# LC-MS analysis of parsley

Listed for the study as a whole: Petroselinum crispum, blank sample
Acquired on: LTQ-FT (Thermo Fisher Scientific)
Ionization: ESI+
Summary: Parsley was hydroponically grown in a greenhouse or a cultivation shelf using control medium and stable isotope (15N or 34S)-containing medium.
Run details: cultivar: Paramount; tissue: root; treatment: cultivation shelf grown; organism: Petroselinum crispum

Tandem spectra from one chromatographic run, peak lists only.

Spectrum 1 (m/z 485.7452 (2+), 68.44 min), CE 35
[308.2018, 7],
[315.7097, 2],
[325.4143, 2],
[341.4265, 2],
[403.2813, 18],
[412.4810, 4],
[420.9264, 2],
[425.2773, 3],
[439.1221, 4],
[440.3276, 3],
[442.2805, 5],
[444.6600, 2],
[449.4321, 2],
[453.2903, 3],
[457.1598, 2],
[467.2655, 16],
[468.1090, 8],
[469.3347, 2],
[476.7669, 100],
[477.5319, 3],
[645.3973, 4],
[663.3582, 7],
[676.4737, 4],
[694.4245, 3],
[823.4517, 49],
[841.3762, 9]

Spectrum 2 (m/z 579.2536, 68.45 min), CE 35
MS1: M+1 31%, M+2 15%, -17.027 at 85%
[209.1156, 14],
[210.2573, 8],
[217.1211, 10],
[281.1890, 10],
[300.1055, 22],
[356.1063, 9],
[359.2969, 28],
[360.2684, 47],
[361.2637, 16],
[368.2304, 15],
[385.1765, 35],
[392.2176, 12],
[404.2454, 16],
[409.2795, 11],
[410.4528, 12],
[411.1990, 17],
[427.3388, 9],
[433.3339, 49],
[448.3142, 12],
[449.2901, 59],
[450.3251, 34],
[516.3021, 10],
[519.3956, 13],
[534.4957, 12],
[535.5876, 13],
[560.3720, 15],
[561.4477, 50],
[562.3547, 100]

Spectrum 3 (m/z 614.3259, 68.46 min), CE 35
[340.0453, 8],
[399.1453, 26],
[406.9048, 10],
[417.2554, 55],
[420.2873, 8],
[435.0201, 12],
[441.1370, 12],
[467.2439, 35],
[478.4255, 7],
[493.1639, 9],
[498.5380, 8],
[533.4661, 10],
[539.1610, 18],
[549.3534, 15],
[552.3684, 14],
[554.8817, 20],
[564.3732, 10],
[567.5620, 9],
[570.7988, 9],
[577.0602, 12],
[581.5549, 35],
[582.4531, 23],
[585.7934, 8],
[595.6594, 25],
[596.4454, 100],
[597.3870, 18],
[605.6830, 21],
[606.4179, 8]

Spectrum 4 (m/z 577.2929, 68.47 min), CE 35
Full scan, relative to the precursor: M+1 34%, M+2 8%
[169.0970, 3],
[177.2281, 6],
[207.0933, 5],
[208.9886, 19],
[217.0454, 15],
[221.0888, 6],
[223.1165, 4],
[235.1474, 8],
[249.1850, 8],
[256.0302, 12],
[263.1826, 5],
[296.1000, 9],
[303.2477, 4],
[310.2357, 4],
[325.3338, 4],
[327.3235, 6],
[359.2414, 100],
[385.3712, 5],
[402.3181, 4],
[430.1650, 5],
[431.3698, 6],
[448.1782, 77],
[509.3258, 4],
[514.3168, 5],
[541.2509, 4],
[542.3057, 7],
[559.2833, 25],
[560.4033, 15]

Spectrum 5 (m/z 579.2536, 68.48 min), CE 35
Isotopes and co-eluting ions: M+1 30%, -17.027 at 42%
[209.1278, 11],
[217.1185, 9],
[281.0803, 10],
[300.0447, 21],
[359.2762, 24],
[360.2366, 41],
[361.3170, 15],
[366.1353, 8],
[368.2069, 12],
[385.1956, 25],
[386.3357, 8],
[392.1113, 10],
[394.1974, 7],
[404.2617, 7],
[410.2241, 14],
[411.2325, 16],
[427.2393, 9],
[433.2657, 62],
[448.2264, 13],
[449.3143, 49],
[450.3517, 23],
[519.2591, 10],
[534.3704, 14],
[535.5759, 9],
[544.2952, 11],
[560.3226, 18],
[561.4193, 30],
[562.3438, 100]

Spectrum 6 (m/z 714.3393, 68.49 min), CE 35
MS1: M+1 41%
[233.0706, 4],
[308.1755, 100],
[403.3411, 17],
[407.4488, 10],
[464.4159, 3],
[549.3837, 2],
[567.3609, 20],
[585.2143, 14],
[639.3998, 5],
[695.4445, 4],
[696.4602, 12]

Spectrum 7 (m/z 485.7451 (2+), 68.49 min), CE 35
[308.2477, 8],
[403.4117, 10],
[412.0634, 4],
[439.3497, 3],
[442.5233, 3],
[453.5409, 3],
[467.4463, 16],
[468.2484, 5],
[476.7908, 100],
[478.1864, 3],
[645.4346, 5],
[663.3953, 6],
[676.3787, 4],
[694.4537, 3],
[823.4246, 45],
[841.4883, 7]

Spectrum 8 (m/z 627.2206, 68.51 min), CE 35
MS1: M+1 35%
[245.1582, 5],
[323.2281, 8],
[351.1597, 4],
[353.1749, 6],
[443.3635, 100],
[452.3157, 7],
[456.6913, 5],
[461.2275, 61],
[478.2321, 9],
[479.4047, 21],
[480.5639, 10],
[487.9836, 13],
[497.4020, 11],
[536.3017, 20],
[563.4438, 11],
[564.3940, 8],
[567.0258, 4],
[575.2436, 4],
[581.4031, 27],
[590.3394, 8],
[591.9422, 8],
[592.7974, 4],
[593.4359, 21],
[594.5758, 5],
[595.3007, 4],
[608.5502, 23],
[609.4807, 40],
[611.5874, 4]

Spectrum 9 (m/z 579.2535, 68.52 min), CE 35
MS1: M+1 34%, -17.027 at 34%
[210.1379, 9],
[217.1634, 11],
[234.1340, 10],
[281.1547, 8],
[299.9858, 24],
[356.2013, 8],
[359.3664, 22],
[360.3021, 43],
[361.3472, 11],
[365.1477, 8],
[368.2765, 12],
[385.2641, 36],
[394.3122, 10],
[404.3958, 11],
[410.2404, 10],
[411.2855, 23],
[427.3459, 16],
[433.2043, 69],
[448.2003, 12],
[449.2232, 49],
[450.3387, 29],
[519.2879, 19],
[534.4259, 19],
[535.4649, 10],
[544.0170, 10],
[560.3709, 10],
[561.5346, 53],
[562.4410, 100]

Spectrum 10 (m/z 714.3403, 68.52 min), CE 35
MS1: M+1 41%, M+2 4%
[233.0435, 3],
[308.1218, 100],
[403.3679, 10],
[407.3453, 13],
[567.3578, 14],
[584.8528, 10],
[585.4891, 6],
[639.4189, 3],
[695.4764, 6],
[696.5860, 9]

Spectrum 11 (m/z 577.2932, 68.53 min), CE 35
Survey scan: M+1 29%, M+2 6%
[169.0552, 6],
[177.0835, 6],
[207.1544, 6],
[209.1537, 19],
[210.1122, 3],
[217.0526, 17],
[218.0903, 4],
[221.1472, 3],
[223.0646, 5],
[235.0575, 7],
[249.1475, 9],
[255.9784, 11],
[296.0895, 6],
[303.1917, 4],
[310.2699, 6],
[326.3553, 5],
[327.3391, 4],
[359.2072, 100],
[360.2094, 21],
[361.3359, 4],
[385.3238, 4],
[402.2579, 5],
[431.3987, 6],
[448.2675, 89],
[449.2933, 18],
[559.3961, 13],
[560.3072, 16],
[561.3105, 6]

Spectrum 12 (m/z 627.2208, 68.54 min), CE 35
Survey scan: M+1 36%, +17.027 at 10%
[332.3317, 6],
[421.0278, 5],
[443.3329, 100],
[460.3302, 10],
[461.1646, 66],
[478.5479, 8],
[479.4172, 16],
[480.4522, 9],
[488.3198, 28],
[488.9503, 24],
[496.3877, 5],
[505.9466, 6],
[506.8187, 6],
[527.1265, 6],
[536.2977, 7],
[537.2861, 5],
[563.1194, 5],
[564.2350, 8],
[580.1492, 5],
[581.3118, 40],
[592.6020, 6],
[593.2783, 14],
[595.4272, 5],
[598.5672, 8],
[599.7692, 5],
[608.5667, 21],
[609.3760, 32],
[617.3201, 5]

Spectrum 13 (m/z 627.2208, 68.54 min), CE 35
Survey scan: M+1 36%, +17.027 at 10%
[291.1559, 4],
[379.3964, 5],
[443.2818, 100],
[444.4337, 21],
[459.6639, 5],
[460.5526, 14],
[461.1868, 68],
[462.1594, 16],
[480.2833, 6],
[488.1258, 25],
[488.8153, 74],
[489.8532, 16],
[536.2994, 11],
[537.3310, 17],
[553.2872, 6],
[564.3600, 16],
[567.5043, 11],
[581.4011, 26],
[582.3867, 8],
[583.2606, 12],
[593.3655, 24],
[594.3510, 9],
[595.3720, 7],
[596.3214, 9],
[601.2319, 5],
[609.3518, 45],
[610.3508, 20],
[618.3837, 6]

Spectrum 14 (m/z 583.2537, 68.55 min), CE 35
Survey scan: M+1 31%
[209.0270, 3],
[269.1541, 6],
[297.1484, 100],
[299.2051, 9],
[510.3256, 2],
[523.4160, 3],
[538.4214, 3],
[539.4224, 5],
[564.4072, 4],
[565.3864, 23],
[566.3606, 4]

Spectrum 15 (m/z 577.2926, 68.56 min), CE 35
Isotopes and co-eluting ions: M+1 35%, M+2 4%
[169.0243, 5],
[177.1433, 7],
[207.0363, 7],
[209.0631, 25],
[217.1700, 13],
[221.1461, 6],
[223.1487, 6],
[235.1132, 5],
[249.0551, 10],
[256.1688, 12],
[263.0762, 4],
[296.1889, 6],
[303.2733, 5],
[310.1640, 7],
[327.2708, 7],
[328.2870, 6],
[359.2208, 100],
[360.2773, 27],
[385.4086, 5],
[392.3411, 7],
[402.3497, 4],
[431.2476, 5],
[448.2296, 94],
[449.3591, 20],
[509.3140, 4],
[559.3957, 11],
[560.3900, 25],
[561.3400, 5]

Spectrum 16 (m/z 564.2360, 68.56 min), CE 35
[289.2758, 2],
[291.2707, 4],
[314.1909, 3],
[320.3128, 3],
[358.3657, 2],
[385.3041, 2],
[386.2370, 5],
[417.2873, 66],
[418.2620, 3],
[435.3618, 9],
[443.3184, 3],
[445.2906, 8],
[461.3826, 11],
[471.3065, 3],
[488.2540, 7],
[489.2606, 56],
[490.7075, 3],
[500.2704, 3],
[502.4244, 6],
[520.3397, 100],
[527.5204, 3],
[528.3043, 4],
[546.2857, 95],
[547.2924, 3],
[554.9049, 3]

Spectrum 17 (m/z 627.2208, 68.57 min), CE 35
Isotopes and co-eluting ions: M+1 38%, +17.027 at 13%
[257.8615, 8],
[323.0786, 8],
[329.1848, 14],
[332.0521, 6],
[367.9113, 9],
[443.3494, 100],
[460.1775, 15],
[461.1241, 77],
[465.1395, 6],
[479.2960, 40],
[480.2178, 8],
[488.8271, 52],
[490.5326, 7],
[497.4191, 14],
[506.2459, 14],
[536.3001, 14],
[564.2726, 6],
[581.4803, 21],
[583.3885, 8],
[591.1462, 6],
[592.1948, 13],
[593.3859, 12],
[595.3087, 6],
[598.5228, 17],
[608.5284, 62],
[609.3856, 38],
[610.1816, 7],
[611.2985, 7]

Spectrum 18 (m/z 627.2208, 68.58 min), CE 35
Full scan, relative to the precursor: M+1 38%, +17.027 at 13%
[309.2446, 13],
[443.2706, 76],
[444.2523, 37],
[455.4399, 10],
[461.1699, 80],
[462.2921, 49],
[475.5459, 10],
[480.4254, 13],
[487.7260, 21],
[488.7300, 100],
[489.6602, 30],
[497.2491, 9],
[536.3457, 22],
[553.9797, 17],
[563.4072, 11],
[564.4452, 21],
[568.5292, 15],
[581.2189, 48],
[582.5943, 22],
[584.6218, 10],
[592.9041, 31],
[593.5984, 17],
[595.5179, 26],
[597.3458, 9],
[599.5613, 10],
[606.1377, 14],
[609.4319, 75],
[610.3282, 25]

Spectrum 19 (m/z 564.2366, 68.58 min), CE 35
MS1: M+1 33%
[289.2450, 4],
[291.2410, 2],
[314.1268, 3],
[332.3998, 2],
[384.3209, 2],
[386.2906, 5],
[417.2449, 64],
[418.3419, 3],
[423.3610, 4],
[435.2927, 9],
[443.3879, 5],
[445.3367, 8],
[461.2492, 10],
[471.2856, 3],
[488.1518, 7],
[489.3000, 54],
[499.8981, 4],
[502.5145, 5],
[518.3989, 2],
[519.7928, 6],
[520.4939, 91],
[528.3156, 4],
[546.2711, 100],
[547.3932, 3]

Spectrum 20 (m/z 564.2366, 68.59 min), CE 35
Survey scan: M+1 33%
[177.0426, 5],
[178.9864, 6],
[271.1503, 16],
[272.1548, 12],
[275.1853, 6],
[306.1140, 18],
[316.2978, 10],
[324.0638, 13],
[371.2378, 7],
[401.2917, 16],
[404.2830, 11],
[417.4010, 8],
[418.3304, 23],
[419.3638, 38],
[434.1855, 8],
[472.1252, 6],
[473.3302, 14],
[490.3494, 15],
[491.3174, 16],
[492.7341, 7],
[500.7823, 6],
[520.5768, 11],
[521.3204, 50],
[522.3416, 21],
[547.3165, 57],
[548.3366, 100],
[556.1864, 7],
[557.2917, 9]

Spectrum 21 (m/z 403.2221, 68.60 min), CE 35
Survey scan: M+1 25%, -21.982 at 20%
[130.0580, 6],
[165.0007, 3],
[191.1712, 4],
[196.1402, 3],
[209.1646, 4],
[211.1014, 31],
[225.0618, 18],
[231.2332, 3],
[234.1454, 10],
[256.1265, 3],
[257.2522, 6],
[273.1500, 3],
[274.2757, 31],
[276.2809, 3],
[287.1334, 3],
[292.2805, 4],
[312.1684, 2],
[340.1182, 9],
[342.3477, 4],
[347.3271, 3],
[357.2664, 12],
[358.2354, 10],
[359.2189, 3],
[368.2704, 21],
[375.3031, 34],
[385.2582, 43],
[386.3510, 100],
[393.9612, 4]

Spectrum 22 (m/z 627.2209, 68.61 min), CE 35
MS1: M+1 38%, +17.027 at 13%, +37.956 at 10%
[295.1191, 9],
[307.2363, 14],
[323.2556, 12],
[332.3373, 10],
[443.1509, 77],
[444.2532, 40],
[458.2720, 9],
[461.0247, 100],
[462.1525, 31],
[480.1626, 11],
[489.7096, 30],
[491.4033, 9],
[507.1544, 16],
[529.0493, 10],
[536.4852, 10],
[540.3561, 11],
[553.1793, 17],
[563.3767, 16],
[564.5453, 20],
[565.3787, 13],
[581.3261, 33],
[591.3142, 12],
[593.0354, 39],
[595.3876, 12],
[605.2064, 10],
[609.4562, 80],
[610.5020, 23],
[618.2111, 11]

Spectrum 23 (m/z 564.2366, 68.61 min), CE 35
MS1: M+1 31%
[257.1969, 2],
[276.1789, 3],
[289.2787, 3],
[291.2895, 2],
[322.3341, 2],
[332.1608, 2],
[342.2886, 3],
[386.2825, 4],
[417.2415, 59],
[418.1768, 4],
[435.3116, 9],
[443.3173, 4],
[445.2838, 11],
[460.8229, 3],
[461.4250, 9],
[471.2153, 3],
[488.3452, 4],
[489.2912, 49],
[499.7819, 3],
[502.4583, 6],
[520.3564, 92],
[528.4974, 5],
[546.3029, 100],
[547.4180, 2]

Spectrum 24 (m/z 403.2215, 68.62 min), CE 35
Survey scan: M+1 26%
[130.0083, 5],
[180.0755, 3],
[191.1517, 5],
[196.1568, 3],
[209.1420, 4],
[211.0391, 25],
[225.1542, 17],
[231.0303, 4],
[232.1894, 2],
[234.1604, 9],
[257.3166, 5],
[273.2852, 2],
[274.2897, 24],
[276.3390, 3],
[287.1705, 3],
[291.2477, 2],
[292.1845, 2],
[340.2769, 6],
[347.3637, 2],
[357.2155, 9],
[358.2308, 8],
[368.4043, 19],
[375.3567, 30],
[385.2412, 42],
[386.2413, 100]

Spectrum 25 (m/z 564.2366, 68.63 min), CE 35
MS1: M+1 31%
[271.0825, 12],
[272.1824, 7],
[273.1153, 6],
[274.1599, 5],
[275.1906, 6],
[306.1606, 15],
[316.0549, 8],
[323.9552, 14],
[397.1819, 5],
[401.2089, 15],
[404.3316, 12],
[417.2531, 8],
[418.3215, 23],
[419.2989, 33],
[433.3180, 6],
[436.2804, 8],
[437.2935, 8],
[462.4040, 6],
[473.3351, 12],
[490.3505, 25],
[491.2507, 10],
[504.4048, 5],
[520.4944, 7],
[521.4058, 48],
[522.3381, 22],
[547.3691, 63],
[548.3354, 100],
[556.6317, 11]

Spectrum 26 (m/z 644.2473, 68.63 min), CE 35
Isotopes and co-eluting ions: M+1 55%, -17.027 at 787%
[311.1819, 16],
[320.3772, 18],
[354.3401, 13],
[384.1379, 29],
[400.2549, 14],
[434.0775, 14],
[482.4283, 20],
[484.0773, 16],
[501.4291, 15],
[510.3894, 19],
[544.3746, 30],
[548.7320, 18],
[553.8683, 17],
[569.8795, 40],
[572.0313, 14],
[574.0818, 15],
[582.6687, 33],
[596.4250, 13],
[598.8212, 16],
[600.4473, 22],
[608.4841, 26],
[611.6085, 42],
[614.3602, 13],
[616.4269, 14],
[625.3589, 74],
[626.4882, 100],
[627.6899, 25],
[634.5806, 80]

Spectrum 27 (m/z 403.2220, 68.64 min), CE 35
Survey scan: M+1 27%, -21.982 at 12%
[129.9451, 6],
[165.0120, 3],
[180.1373, 4],
[191.2063, 4],
[195.8725, 4],
[209.1796, 4],
[211.1622, 28],
[225.1405, 18],
[231.2018, 3],
[232.1372, 4],
[234.2129, 7],
[246.1901, 2],
[256.2530, 2],
[257.2976, 6],
[274.2015, 29],
[287.1556, 2],
[288.1861, 2],
[292.2130, 3],
[340.2418, 9],
[342.3778, 4],
[347.2242, 3],
[357.3660, 9],
[358.2642, 9],
[359.3643, 2],
[368.2754, 19],
[375.3634, 33],
[385.2033, 40],
[386.2995, 100]

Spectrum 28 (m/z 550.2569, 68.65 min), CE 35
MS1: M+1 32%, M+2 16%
[179.0350, 2],
[198.9893, 5],
[243.1930, 2],
[274.1514, 27],
[277.2814, 69],
[308.2412, 3],
[318.1469, 4],
[372.4088, 4],
[403.2862, 100],
[420.5172, 3],
[421.2468, 19],
[475.3141, 16],
[485.8540, 2],
[513.2495, 2],
[531.5599, 7],
[532.3849, 12]

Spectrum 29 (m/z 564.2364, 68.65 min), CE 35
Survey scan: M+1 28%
[271.0794, 13],
[272.1737, 12],
[273.2206, 6],
[275.2891, 6],
[306.0975, 14],
[324.1295, 11],
[371.3081, 6],
[401.4349, 22],
[404.3603, 12],
[417.3260, 12],
[418.2520, 31],
[419.2831, 40],
[433.0127, 6],
[434.0763, 6],
[436.4704, 6],
[437.3402, 7],
[446.4524, 6],
[462.2565, 7],
[473.4133, 10],
[490.3338, 26],
[491.3702, 14],
[492.5554, 7],
[520.6747, 10],
[521.3864, 55],
[522.4655, 21],
[547.3869, 59],
[548.3306, 100],
[556.5110, 10]

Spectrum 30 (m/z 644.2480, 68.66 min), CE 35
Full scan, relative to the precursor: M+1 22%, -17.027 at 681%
[337.0916, 15],
[370.3658, 10],
[391.2977, 15],
[406.4079, 10],
[451.2771, 12],
[453.3346, 24],
[496.3054, 15],
[509.2847, 12],
[540.1671, 10],
[542.1795, 9],
[548.1426, 15],
[554.7358, 10],
[568.8008, 26],
[571.3353, 28],
[573.3933, 17],
[583.3066, 14],
[586.4551, 23],
[587.9366, 12],
[592.8644, 9],
[598.6665, 43],
[600.3797, 19],
[608.6497, 21],
[610.3527, 26],
[611.0588, 16],
[624.9139, 27],
[625.8309, 100],
[627.2586, 50],
[629.6428, 31]

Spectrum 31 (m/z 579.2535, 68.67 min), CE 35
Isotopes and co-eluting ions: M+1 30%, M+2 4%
[281.1230, 9],
[300.1122, 20],
[348.1996, 6],
[356.2415, 7],
[364.1301, 6],
[368.2789, 15],
[385.1561, 34],
[386.2200, 7],
[392.2948, 6],
[394.0020, 13],
[404.3414, 13],
[405.3140, 6],
[410.2934, 11],
[411.2433, 26],
[427.1459, 8],
[433.2781, 59],
[434.2125, 15],
[450.3543, 20],
[451.3491, 9],
[516.3631, 6],
[519.3622, 10],
[533.2814, 5],
[534.3430, 16],
[535.4617, 9],
[544.3243, 7],
[561.4319, 24],
[562.3608, 100],
[563.3686, 28]

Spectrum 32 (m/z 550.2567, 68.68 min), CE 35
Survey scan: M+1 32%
[179.1530, 3],
[199.0809, 4],
[243.2921, 4],
[274.1753, 32],
[277.1862, 99],
[308.1695, 7],
[318.0883, 2],
[372.4573, 2],
[403.2778, 100],
[421.1205, 24],
[475.3665, 19],
[531.3168, 4],
[532.3334, 11],
[533.3355, 2]

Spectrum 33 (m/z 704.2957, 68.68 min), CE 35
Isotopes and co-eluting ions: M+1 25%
[227.2178, 18],
[261.1178, 2],
[270.2006, 3],
[316.2247, 2],
[318.3786, 8],
[325.2556, 14],
[358.8591, 2],
[362.1686, 12],
[384.0855, 2],
[412.1435, 25],
[460.2336, 4],
[501.3448, 51],
[519.4016, 40],
[599.2773, 7],
[601.7401, 6],
[642.3481, 3],
[686.2721, 100]

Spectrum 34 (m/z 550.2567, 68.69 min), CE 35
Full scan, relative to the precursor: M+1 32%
[179.0168, 3],
[198.9879, 4],
[243.1236, 4],
[274.0959, 51],
[275.2028, 10],
[277.1415, 100],
[278.1478, 38],
[308.1398, 8],
[309.1300, 2],
[318.3564, 3],
[372.3978, 3],
[403.2877, 95],
[404.4127, 42],
[421.0977, 26],
[422.0851, 11],
[475.3099, 14],
[476.3157, 11],
[491.1407, 2],
[532.3271, 12],
[533.3730, 16],
[534.4868, 3]

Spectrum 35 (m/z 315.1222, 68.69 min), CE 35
[108.9197, 2],
[121.0502, 23],
[169.1277, 4],
[187.2293, 3],
[191.2054, 2],
[203.1821, 3],
[217.1002, 3],
[230.2434, 5],
[231.2452, 3],
[255.0983, 8],
[259.1156, 2],
[262.2894, 2],
[268.8218, 2],
[270.2589, 5],
[273.1910, 10],
[279.1122, 8],
[283.2269, 22],
[285.2992, 3],
[287.2948, 33],
[297.1789, 100],
[298.8992, 4],
[301.0444, 2],
[306.3074, 6],
[307.2267, 3]

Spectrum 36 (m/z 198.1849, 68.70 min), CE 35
[67.0289, 14],
[69.0408, 48],
[71.0595, 6],
[72.0278, 13],
[79.0128, 20],
[81.0289, 55],
[82.9969, 100],
[86.0544, 17],
[93.0188, 42],
[95.0333, 41],
[96.8977, 89],
[100.1084, 29],
[106.9803, 49],
[109.0932, 15],
[111.0794, 35],
[114.0825, 29],
[121.0305, 36],
[123.9860, 9],
[125.0988, 18],
[128.0301, 29],
[135.0565, 20],
[138.0201, 8],
[142.1010, 9],
[152.0391, 7],
[156.1351, 14],
[157.0410, 14],
[180.0282, 33],
[181.0704, 10]

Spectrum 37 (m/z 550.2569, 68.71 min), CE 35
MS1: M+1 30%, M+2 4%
[179.0678, 3],
[199.0859, 3],
[243.1544, 4],
[274.0958, 34],
[277.2533, 100],
[308.1935, 7],
[318.2404, 3],
[403.3333, 69],
[421.1480, 17],
[475.2698, 12],
[531.7462, 2],
[532.4591, 5]

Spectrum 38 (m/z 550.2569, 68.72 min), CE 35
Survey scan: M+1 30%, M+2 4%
[179.0764, 3],
[199.1225, 7],
[243.2157, 3],
[274.0879, 52],
[275.2222, 7],
[277.1482, 100],
[278.1669, 29],
[308.1038, 6],
[318.2847, 4],
[372.4106, 3],
[403.2790, 68],
[404.3278, 29],
[421.1166, 27],
[422.1033, 8],
[475.3281, 12],
[476.3743, 7],
[532.3900, 8],
[533.2728, 6]

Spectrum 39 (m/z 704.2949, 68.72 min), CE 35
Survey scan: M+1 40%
[227.2289, 18],
[307.1605, 3],
[315.3360, 2],
[318.0899, 4],
[325.1985, 10],
[343.0988, 3],
[359.0266, 4],
[362.3661, 10],
[412.2477, 37],
[501.4551, 42],
[519.3732, 54],
[544.4163, 3],
[546.8402, 2],
[599.2469, 6],
[601.6364, 4],
[668.2246, 2],
[685.6765, 13],
[686.3860, 100]

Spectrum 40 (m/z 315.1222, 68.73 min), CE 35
[120.9477, 20],
[149.0482, 8],
[154.8448, 4],
[173.0693, 3],
[176.0745, 3],
[177.1053, 2],
[183.1006, 3],
[185.0913, 3],
[216.0705, 3],
[217.0870, 3],
[223.1276, 2],
[224.0981, 6],
[243.0114, 2],
[244.1846, 2],
[255.1700, 11],
[257.2043, 3],
[268.7458, 4],
[270.2004, 2],
[271.2635, 5],
[279.2220, 14],
[283.1848, 31],
[285.8066, 7],
[287.3573, 35],
[291.9728, 2],
[297.3131, 100],
[300.1508, 3],
[301.1488, 5],
[306.2533, 2]

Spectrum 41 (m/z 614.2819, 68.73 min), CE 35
[293.3304, 9],
[338.2545, 8],
[417.3398, 28],
[433.2524, 10],
[434.1885, 9],
[467.5400, 12],
[471.0667, 10],
[485.6914, 10],
[509.3238, 8],
[521.4049, 8],
[525.3613, 16],
[533.4201, 24],
[549.5899, 16],
[553.4183, 13],
[557.7657, 11],
[561.2748, 9],
[563.7017, 10],
[567.6029, 10],
[568.2330, 9],
[569.2690, 10],
[578.1827, 18],
[581.5600, 34],
[582.8231, 19],
[586.0384, 17],
[595.4567, 92],
[596.4371, 100],
[597.6095, 20],
[605.0192, 10]

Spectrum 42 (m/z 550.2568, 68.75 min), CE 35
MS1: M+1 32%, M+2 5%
[169.0874, 2],
[199.1092, 4],
[243.1985, 3],
[274.0909, 46],
[275.2174, 6],
[277.1695, 100],
[278.2067, 25],
[308.0284, 8],
[318.3183, 2],
[403.2712, 63],
[404.3808, 21],
[421.0822, 24],
[422.1672, 8],
[475.3316, 13],
[476.3876, 6],
[532.4018, 8],
[533.3605, 5]

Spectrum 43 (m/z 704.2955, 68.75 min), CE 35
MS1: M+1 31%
[227.1200, 15],
[261.1436, 4],
[325.2027, 10],
[343.3779, 2],
[344.3730, 2],
[361.3232, 16],
[362.2495, 11],
[375.4039, 2],
[412.2435, 26],
[460.2704, 5],
[501.4503, 50],
[519.4089, 42],
[599.3303, 6],
[668.4446, 2],
[685.6509, 14],
[686.2996, 100]

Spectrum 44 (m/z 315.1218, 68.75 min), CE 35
[120.9972, 49],
[148.0478, 4],
[169.0314, 4],
[181.1714, 4],
[187.0736, 5],
[221.1167, 5],
[223.2033, 5],
[224.9164, 6],
[227.2548, 6],
[231.0633, 10],
[232.2257, 9],
[237.1610, 5],
[239.2872, 5],
[244.0299, 4],
[255.2416, 13],
[257.0577, 13],
[269.2777, 4],
[270.9950, 9],
[272.1747, 5],
[273.2918, 27],
[273.9725, 7],
[279.1899, 5],
[283.3249, 29],
[287.2022, 25],
[292.2833, 5],
[297.2475, 100],
[298.1803, 11],
[305.9813, 16]

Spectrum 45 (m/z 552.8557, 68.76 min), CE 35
[181.1185, 5],
[199.0641, 4],
[274.1095, 45],
[275.0900, 20],
[276.1742, 17],
[277.2519, 39],
[279.2350, 100],
[280.3111, 5],
[309.1025, 3],
[310.0609, 6],
[318.3629, 3],
[354.2722, 4],
[403.2772, 11],
[404.4754, 21],
[405.3042, 78],
[406.4150, 5],
[423.2633, 27],
[434.5165, 5],
[451.3832, 3],
[476.3923, 3],
[477.4238, 21],
[479.4406, 3],
[488.0234, 8],
[518.4500, 4],
[534.2927, 23],
[535.4767, 5],
[536.6420, 3],
[543.6529, 9]

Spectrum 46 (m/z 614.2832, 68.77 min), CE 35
[377.1331, 10],
[382.3302, 10],
[390.8688, 9],
[417.2233, 35],
[441.8366, 11],
[443.1214, 9],
[458.0263, 13],
[467.4114, 51],
[485.3618, 16],
[493.3854, 14],
[515.2551, 9],
[533.8415, 17],
[539.3291, 14],
[550.4119, 14],
[553.4579, 24],
[555.7006, 21],
[564.4080, 20],
[565.4471, 10],
[577.4053, 12],
[578.2429, 28],
[580.2926, 17],
[581.3928, 66],
[582.4625, 24],
[594.8977, 13],
[595.5106, 98],
[596.3510, 100],
[604.8530, 10],
[608.8512, 10]

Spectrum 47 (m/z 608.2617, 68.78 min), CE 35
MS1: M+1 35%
[178.9699, 5],
[241.1735, 2],
[273.1072, 5],
[274.1818, 5],
[275.3210, 8],
[294.3070, 3],
[303.2468, 4],
[308.0421, 2],
[316.1879, 9],
[373.4453, 2],
[386.2388, 3],
[391.4709, 2],
[401.1592, 25],
[402.3268, 2],
[404.3008, 18],
[419.1953, 16],
[460.4395, 31],
[461.4221, 35],
[473.3629, 12],
[475.1541, 4],
[478.5852, 4],
[479.3060, 3],
[532.2715, 3],
[533.1669, 16],
[548.3185, 100],
[570.8391, 2],
[589.5193, 5],
[590.3522, 6]

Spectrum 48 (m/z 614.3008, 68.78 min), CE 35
[329.3602, 10],
[396.1064, 9],
[399.3497, 12],
[417.3891, 31],
[432.9570, 9],
[453.1907, 9],
[460.6904, 18],
[467.3639, 33],
[479.7852, 13],
[491.5297, 14],
[510.4742, 13],
[514.4711, 9],
[522.4223, 9],
[533.5002, 27],
[539.3887, 13],
[540.5485, 25],
[549.3658, 33],
[553.3698, 11],
[556.4141, 10],
[560.2588, 16],
[564.6176, 21],
[570.5530, 17],
[577.4927, 10],
[581.3835, 39],
[595.5531, 50],
[596.4107, 100],
[597.4106, 11],
[599.3381, 9]

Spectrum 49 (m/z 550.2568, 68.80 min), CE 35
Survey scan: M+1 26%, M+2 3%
[178.9914, 4],
[199.1572, 5],
[200.1927, 3],
[243.1655, 3],
[274.1475, 35],
[275.1359, 13],
[276.2198, 9],
[277.2032, 34],
[278.2686, 53],
[279.2749, 100],
[310.2751, 4],
[354.3470, 3],
[403.2632, 13],
[404.3597, 12],
[405.3249, 60],
[421.0957, 3],
[422.4096, 10],
[423.2829, 24],
[477.3891, 23],
[478.2991, 3],
[479.1214, 3],
[488.2920, 3],
[518.3086, 2],
[533.7129, 6],
[534.3538, 9],
[535.5114, 4],
[542.7541, 3],
[543.4005, 3]

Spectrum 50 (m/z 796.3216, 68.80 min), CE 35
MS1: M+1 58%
[322.2379, 2],
[350.2715, 2],
[425.1388, 4],
[475.3826, 8],
[479.3087, 4],
[554.3078, 3],
[574.2896, 5],
[649.3664, 100],
[667.4041, 20],
[712.5076, 5],
[721.5394, 5],
[778.4581, 12]

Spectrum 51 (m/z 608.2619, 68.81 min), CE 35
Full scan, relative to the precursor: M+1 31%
[215.0459, 3],
[241.1522, 2],
[273.2184, 2],
[274.1342, 8],
[275.3192, 7],
[292.1751, 2],
[308.2392, 2],
[316.3791, 8],
[373.2506, 4],
[401.2668, 22],
[402.2789, 3],
[404.3557, 17],
[419.3377, 24],
[460.4735, 15],
[461.4278, 32],
[473.2766, 14],
[475.3498, 3],
[479.2485, 6],
[502.2746, 4],
[504.4608, 3],
[520.3039, 6],
[532.3151, 3],
[533.3233, 11],
[548.2984, 100],
[564.3019, 3],
[589.5143, 4],
[590.3318, 8],
[598.7393, 2]
